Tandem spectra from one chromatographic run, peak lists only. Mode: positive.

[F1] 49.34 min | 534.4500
mz: [101.0588, 106.8891, 106.9958, 113.8632, 120.1029, 237.2152, 402.8027]
intensity: [23, 27, 100, 25, 21, 22, 23]

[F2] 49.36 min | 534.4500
mz: [348.2275, 385.1976, 461.4731, 472.4194, 473.4029, 474.5348, 475.3442, 476.5578, 491.3170, 499.3415, 513.9360, 515.4610, 516.4868, 517.4253]
intensity: [11, 10, 14, 14, 9, 14, 15, 11, 9, 20, 12, 9, 100, 71]

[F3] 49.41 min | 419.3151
mz: [85.1166, 127.1039, 149.0253, 261.2570, 274.3303, 275.1782, 289.1693, 293.2493, 373.3409, 401.3936, 402.4930]
intensity: [10, 49, 20, 4, 10, 100, 7, 34, 3, 23, 7]

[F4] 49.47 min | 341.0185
mz: [91.0573, 324.9859, 341.0170]
intensity: [1, 36, 100]

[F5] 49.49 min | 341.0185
mz: [193.1513, 253.2259, 267.3110, 281.1858, 305.3690, 323.2479, 325.0133, 326.0540]
intensity: [3, 3, 3, 5, 5, 25, 100, 5]

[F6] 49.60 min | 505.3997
mz: [281.0589, 283.1077, 299.1566, 385.3986, 417.2110, 428.3841, 431.4476, 445.5015, 447.4828, 475.9700, 477.5827, 487.5454, 488.4692, 497.1338]
intensity: [9, 14, 8, 11, 24, 14, 12, 10, 12, 8, 9, 100, 16, 29]

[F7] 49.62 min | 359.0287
mz: [211.0821, 213.1782, 227.2701, 229.2281, 271.2055, 285.1793, 299.1988, 313.1412, 323.3249, 327.1523, 331.3756, 340.3492, 341.2244, 342.3307]
intensity: [9, 12, 11, 8, 26, 13, 9, 9, 9, 10, 11, 14, 100, 18]

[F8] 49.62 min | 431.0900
mz: [98.9841, 149.0445, 150.0435, 151.0411, 167.0551, 169.0516, 225.0424, 341.0171, 342.0175, 343.0148, 359.0278, 360.0284, 361.0251, 431.0858]
intensity: [8, 24, 3, 8, 8, 3, 3, 9, 8, 48, 17, 17, 100, 19]

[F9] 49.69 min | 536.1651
mz: [149.0444, 167.0549, 221.0835, 223.0627, 225.0422, 239.0939, 281.0504, 299.0609, 326.9648, 341.0167, 344.9751, 359.0275, 415.0352]
intensity: [49, 15, 11, 10, 3, 6, 58, 100, 4, 8, 21, 15, 43]

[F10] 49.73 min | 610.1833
mz: [149.0444, 167.0549, 221.0835, 239.0940, 266.9977, 281.0502, 285.0087, 299.0608, 344.9755, 355.0687, 400.9835, 415.0353, 418.9940]
intensity: [18, 6, 27, 17, 4, 13, 32, 24, 6, 100, 11, 9, 8]

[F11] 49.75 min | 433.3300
mz: [98.9839, 149.0444, 150.0432, 151.0410, 167.0548, 169.0512, 208.9525, 210.9492, 343.0140, 344.0146, 345.0122, 361.0248, 362.0251, 363.0225]
intensity: [44, 23, 6, 24, 8, 6, 6, 9, 22, 11, 42, 45, 28, 100]

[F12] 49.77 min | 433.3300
mz: [127.0680, 141.0902, 275.1252, 289.1798, 293.2174, 320.9290, 322.9580, 342.0686, 343.0575, 344.0631, 345.0552, 345.7264, 363.0912, 415.3479]
intensity: [6, 9, 14, 12, 3, 15, 10, 4, 48, 31, 100, 6, 4, 6]

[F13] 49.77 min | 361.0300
mz: [106.8866, 113.0829, 143.0164, 163.9477, 173.8466, 175.9903, 199.0313, 202.7891, 219.0007, 219.9831, 268.2943, 328.9548, 340.9991]
intensity: [82, 68, 55, 57, 83, 72, 66, 63, 68, 67, 71, 63, 100]

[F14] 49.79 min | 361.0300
mz: [123.0465, 151.1894, 259.0998, 285.1789, 287.1793, 297.2340, 300.8661, 305.2410, 315.3833, 325.2490, 342.3760, 343.2791, 344.2855, 351.9305]
intensity: [7, 7, 20, 9, 7, 7, 22, 19, 7, 12, 8, 100, 22, 7]

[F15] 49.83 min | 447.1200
mz: [149.0229, 149.0445, 151.0411, 167.0548, 169.0511, 225.0431, 326.9825, 341.0136, 342.0171, 343.0148, 359.0273, 360.0281, 361.0251, 431.0851]
intensity: [17, 28, 10, 9, 3, 4, 4, 10, 7, 47, 19, 17, 100, 7]

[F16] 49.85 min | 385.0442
mz: [97.1006, 212.2365, 324.3251, 326.3315, 326.3758, 342.0013, 354.3719, 355.3747, 366.3725]
intensity: [6, 10, 36, 12, 6, 8, 100, 26, 18]

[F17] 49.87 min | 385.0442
mz: [225.1376, 253.1942, 255.2192, 259.2781, 283.3204, 311.2701, 323.3785, 324.3652, 325.3766, 354.4201, 355.3647, 366.4150, 367.3700, 368.3075]
intensity: [7, 11, 22, 11, 10, 10, 8, 33, 34, 30, 17, 35, 100, 11]

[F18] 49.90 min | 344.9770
mz: [93.0039, 106.8925, 121.8857, 162.9397, 206.0964, 208.2462, 271.1114, 283.1163, 327.9830, 328.9807, 340.9897]
intensity: [5, 5, 4, 5, 5, 5, 8, 4, 74, 100, 5]

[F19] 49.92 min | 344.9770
mz: [121.1625, 123.1312, 197.0967, 235.2731, 255.2432, 263.0715, 271.1752, 285.0916, 309.1926, 316.2970, 317.3086, 327.3949, 328.2257, 329.0564]
intensity: [10, 11, 10, 13, 17, 10, 38, 18, 18, 11, 11, 100, 89, 42]

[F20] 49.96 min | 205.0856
mz: [81.1068, 109.1277, 111.0639, 123.1377, 149.1423, 152.1710, 154.1537, 159.0375, 163.0926, 176.1998, 177.1627, 187.1695, 188.0756, 196.2034]
intensity: [5, 15, 7, 8, 100, 6, 5, 19, 40, 7, 8, 43, 15, 16]

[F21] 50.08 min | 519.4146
mz: [281.1894, 373.4497, 403.2361, 445.3898, 457.5135, 459.4084, 461.4162, 475.5426, 477.4564, 483.5040, 491.5657, 501.4460, 502.5938, 503.3203]
intensity: [8, 5, 5, 5, 6, 15, 8, 5, 9, 10, 5, 100, 19, 13]

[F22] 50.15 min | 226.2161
mz: [86.1162, 100.1347, 123.1221, 127.0841, 136.0770, 141.0699, 150.1566, 155.1305, 166.0482, 167.1293, 168.0515, 184.1506, 208.2220, 209.2348]
intensity: [26, 16, 7, 3, 4, 16, 19, 4, 50, 100, 5, 6, 25, 20]

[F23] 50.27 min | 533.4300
mz: [347.3036, 445.2768, 457.4914, 473.5099, 475.5214, 477.2267, 487.7939, 497.6643, 498.7750, 514.8563, 515.5694, 516.4755, 517.7437, 524.7665]
intensity: [15, 10, 8, 23, 15, 5, 8, 9, 5, 7, 100, 36, 7, 5]

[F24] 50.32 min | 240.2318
mz: [141.1604, 181.1610, 182.1985, 198.1302, 222.1706, 223.1956]
intensity: [6, 100, 8, 4, 26, 13]

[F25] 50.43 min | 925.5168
mz: [298.9981, 341.3429, 343.2461, 479.3231, 567.3056, 585.3999, 621.4208, 627.7584, 641.4196, 665.6112, 683.6506, 781.6204, 907.7184]
intensity: [50, 4, 16, 10, 6, 8, 6, 5, 5, 100, 12, 4, 8]

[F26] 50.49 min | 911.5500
mz: [265.0075, 283.0181, 284.0215, 285.0225, 341.3037, 342.3068, 628.5354, 629.5390, 650.5170, 651.5201]
intensity: [4, 100, 27, 15, 5, 5, 3, 8, 4, 11]

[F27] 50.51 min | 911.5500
mz: [283.0184, 283.9947, 628.6797, 629.6490, 649.6711, 650.6680, 651.6647]
intensity: [20, 6, 4, 9, 19, 36, 100]

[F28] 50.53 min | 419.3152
mz: [127.0842, 149.0502, 261.1431, 275.1431, 279.2725, 289.2847, 293.1751, 401.3354, 410.7549]
intensity: [46, 23, 7, 100, 4, 8, 29, 23, 4]

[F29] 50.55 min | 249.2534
mz: [118.1223, 132.1379]
intensity: [36, 100]

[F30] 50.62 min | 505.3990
mz: [205.0939, 237.2956, 281.0869, 283.0620, 299.1999, 345.2119, 417.1656, 445.5223, 447.5313, 459.4983, 469.4938, 475.5250, 488.7569, 496.9864]
intensity: [30, 27, 63, 87, 65, 32, 74, 65, 36, 38, 69, 43, 34, 100]

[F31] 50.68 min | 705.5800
mz: [184.0805, 185.0794, 186.0780, 686.7200, 687.7007]
intensity: [100, 29, 13, 5, 20]

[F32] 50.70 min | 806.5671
mz: [184.0324, 621.6274, 719.5654, 746.5813, 747.5962, 748.8041, 788.7909]
intensity: [100, 3, 44, 6, 20, 3, 10]

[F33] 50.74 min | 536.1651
mz: [149.0444, 167.0550, 221.0836, 223.0629, 225.0424, 239.0941, 281.0504, 299.0610, 326.9648, 341.0168, 344.9753, 359.0275, 415.0353]
intensity: [49, 15, 11, 10, 3, 7, 59, 100, 4, 8, 20, 16, 47]

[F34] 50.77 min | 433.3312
mz: [98.9839, 149.0228, 208.9522, 210.9491]
intensity: [100, 9, 13, 19]

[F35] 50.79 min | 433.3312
mz: [85.1129, 127.0803, 141.1331, 149.0801, 210.9845, 275.0951, 289.1780, 293.1831, 307.1985, 318.9526, 320.9694, 322.9518, 345.0946, 416.4257]
intensity: [24, 48, 63, 12, 7, 100, 97, 24, 24, 10, 79, 50, 12, 18]

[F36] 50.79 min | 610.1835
mz: [149.0444, 167.0549, 221.0834, 239.0939, 281.0503, 285.0088, 299.0608, 344.9754, 355.0687, 400.9833, 415.0353, 418.9941]
intensity: [16, 5, 26, 17, 13, 28, 23, 5, 100, 11, 9, 8]

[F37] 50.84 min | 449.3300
mz: [85.0902, 99.1266, 141.0580, 142.0870, 143.1669, 289.0502, 290.1383, 291.1523, 307.1491, 308.2819, 309.3047, 391.2682, 431.4019, 433.2959]
intensity: [18, 13, 50, 44, 20, 25, 80, 100, 9, 15, 32, 8, 40, 24]

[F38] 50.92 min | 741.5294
mz: [146.9814, 162.9553, 520.5051, 558.4600, 682.4542, 741.5233]
intensity: [8, 100, 3, 13, 46, 5]

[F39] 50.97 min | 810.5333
mz: [120.9658, 146.9813, 184.0728, 207.9974, 542.4886, 603.5330, 627.5282, 666.4814, 725.5552]
intensity: [4, 18, 98, 23, 100, 6, 5, 97, 19]

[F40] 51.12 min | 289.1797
mz: [88.1121, 151.1776, 182.1919, 187.0980, 201.1616, 206.2628, 212.7810, 229.1229, 231.1535, 245.1958, 248.1390, 254.2864, 271.1878, 272.1911]
intensity: [7, 6, 5, 5, 7, 8, 10, 26, 5, 8, 5, 13, 100, 35]

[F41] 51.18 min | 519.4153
mz: [265.3118, 281.0751, 387.3120, 389.4166, 425.3371, 431.5177, 442.9958, 459.4643, 461.4645, 483.5208, 499.8029, 501.4540, 502.5883, 503.3301]
intensity: [6, 6, 12, 11, 7, 8, 7, 14, 19, 16, 6, 100, 19, 14]

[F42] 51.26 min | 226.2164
mz: [86.1084, 141.0908, 152.0268, 166.0827, 167.1524, 168.0900, 208.1732, 209.1218]
intensity: [15, 12, 3, 52, 100, 6, 19, 14]

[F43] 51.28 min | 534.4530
mz: [106.8926, 109.8672, 123.1161, 173.0843, 250.2501, 252.8558, 256.0084, 262.2530, 266.0841, 356.3852, 479.2234]
intensity: [43, 35, 57, 33, 42, 42, 36, 100, 34, 73, 46]

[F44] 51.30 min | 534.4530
mz: [348.2556, 446.3998, 447.3676, 458.4904, 460.4970, 461.3821, 475.5410, 476.5570, 489.6681, 498.5667, 499.4539, 516.4402, 517.5002, 525.7670]
intensity: [8, 8, 13, 11, 8, 8, 17, 22, 9, 10, 12, 100, 70, 19]

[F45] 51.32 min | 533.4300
mz: [165.1071, 347.3141, 401.2938, 445.5374, 449.4554, 456.9879, 459.3699, 473.5358, 475.5024, 491.4900, 497.7813, 515.5078, 516.4291, 525.0068]
intensity: [5, 18, 5, 9, 5, 12, 6, 18, 21, 7, 19, 100, 32, 12]

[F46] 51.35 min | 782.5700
mz: [184.0219, 184.9980, 526.4532, 599.5917, 722.7123, 723.6018, 724.5419, 764.7291, 765.7098]
intensity: [77, 4, 3, 20, 4, 100, 3, 6, 3]

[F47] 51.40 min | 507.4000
mz: [225.0511, 253.0800, 309.1929, 357.1937, 433.3528, 447.4454, 448.2991, 449.3568, 461.5422, 462.4259, 471.5062, 489.4499, 490.2773, 498.9486]
intensity: [8, 7, 6, 16, 5, 6, 4, 8, 10, 17, 8, 100, 16, 7]

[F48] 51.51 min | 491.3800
mz: [333.2196, 345.3434, 389.6731, 403.1950, 417.3714, 431.3412, 433.5261, 447.4526, 455.5381, 456.3660, 461.4540, 473.4831, 474.4250, 483.2054]
intensity: [4, 6, 5, 9, 9, 20, 10, 6, 11, 6, 4, 100, 23, 13]

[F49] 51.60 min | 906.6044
mz: [355.2150, 429.0475, 756.6990, 805.6478, 812.9008, 819.8276, 821.6720, 832.8505, 846.8120, 848.7743, 870.8262, 888.0649, 888.8695, 889.8593]
intensity: [39, 64, 35, 54, 30, 31, 76, 30, 41, 35, 47, 40, 100, 55]

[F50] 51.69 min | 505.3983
mz: [293.3406, 357.3223, 380.2665, 417.3033, 429.3129, 438.7511, 442.3141, 445.3901, 446.5099, 447.5464, 487.5131, 488.3288, 489.2721, 496.8973]
intensity: [7, 5, 6, 10, 5, 9, 6, 7, 5, 12, 100, 17, 6, 20]

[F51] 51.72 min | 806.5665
mz: [184.0146, 719.5690, 747.6104, 788.7455]
intensity: [100, 45, 20, 5]

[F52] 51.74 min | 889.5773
mz: [605.5201, 629.6780, 745.5958, 759.3849, 804.6726, 805.7070, 830.0797, 831.6708, 832.6566, 845.7930, 871.5231, 872.3927]
intensity: [4, 37, 4, 3, 100, 5, 9, 4, 4, 4, 13, 6]

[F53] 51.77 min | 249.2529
mz: [118.1222, 132.1378]
intensity: [37, 100]

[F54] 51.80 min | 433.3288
mz: [98.9839, 149.0227, 208.9519, 210.9491]
intensity: [100, 21, 14, 18]

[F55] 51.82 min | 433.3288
mz: [85.0500, 99.1270, 127.0378, 141.0620, 149.0548, 275.0876, 289.1647, 293.2340, 307.2622, 320.9063, 322.9274, 344.9288, 415.3257, 416.3515]
intensity: [21, 13, 48, 58, 13, 100, 95, 27, 28, 66, 54, 10, 38, 21]

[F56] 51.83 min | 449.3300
mz: [141.1160, 167.0190, 249.2753, 282.2695, 288.2512, 290.3123, 291.3125, 308.3196, 309.2952, 389.3817, 391.3600, 407.3647, 432.5164, 433.2649]
intensity: [66, 5, 4, 4, 11, 83, 100, 26, 26, 7, 7, 8, 8, 16]

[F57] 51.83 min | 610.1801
mz: [149.0444, 167.0549, 221.0835, 239.0941, 281.0504, 285.0088, 299.0609, 344.9754, 355.0688, 400.9837, 415.0354, 418.9942]
intensity: [15, 5, 25, 16, 13, 29, 22, 5, 100, 10, 10, 7]

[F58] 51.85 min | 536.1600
mz: [149.0443, 167.0549, 221.0833, 223.0627, 225.0420, 239.0940, 281.0502, 299.0608, 326.9643, 341.0165, 344.9751, 359.0275, 415.0351]
intensity: [50, 16, 10, 10, 4, 6, 58, 100, 5, 8, 21, 16, 44]

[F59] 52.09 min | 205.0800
mz: [93.9164, 109.1149, 119.9694, 123.0822, 137.1523, 147.0261, 149.0834, 161.1678, 163.2025, 177.1888, 185.9407, 188.1502]
intensity: [14, 20, 7, 20, 9, 13, 100, 6, 60, 44, 9, 9]

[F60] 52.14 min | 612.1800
mz: [149.0444, 221.0835, 223.0800, 239.0939, 281.0500, 285.0088, 287.0059, 299.0609, 301.0580, 355.0687, 356.0693, 357.0664, 402.9820, 417.0333]
intensity: [15, 21, 9, 15, 8, 14, 12, 14, 12, 63, 39, 100, 10, 12]

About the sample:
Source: Homo sapiens
Acquired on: LTQ Orbitrap Velos
Study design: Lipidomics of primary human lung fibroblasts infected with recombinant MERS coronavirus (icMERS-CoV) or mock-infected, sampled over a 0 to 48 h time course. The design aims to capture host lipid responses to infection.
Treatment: icMERS-CoV infection
Method: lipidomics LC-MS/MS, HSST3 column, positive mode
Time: 36 h
Material: primary lung fibroblasts
Dataset: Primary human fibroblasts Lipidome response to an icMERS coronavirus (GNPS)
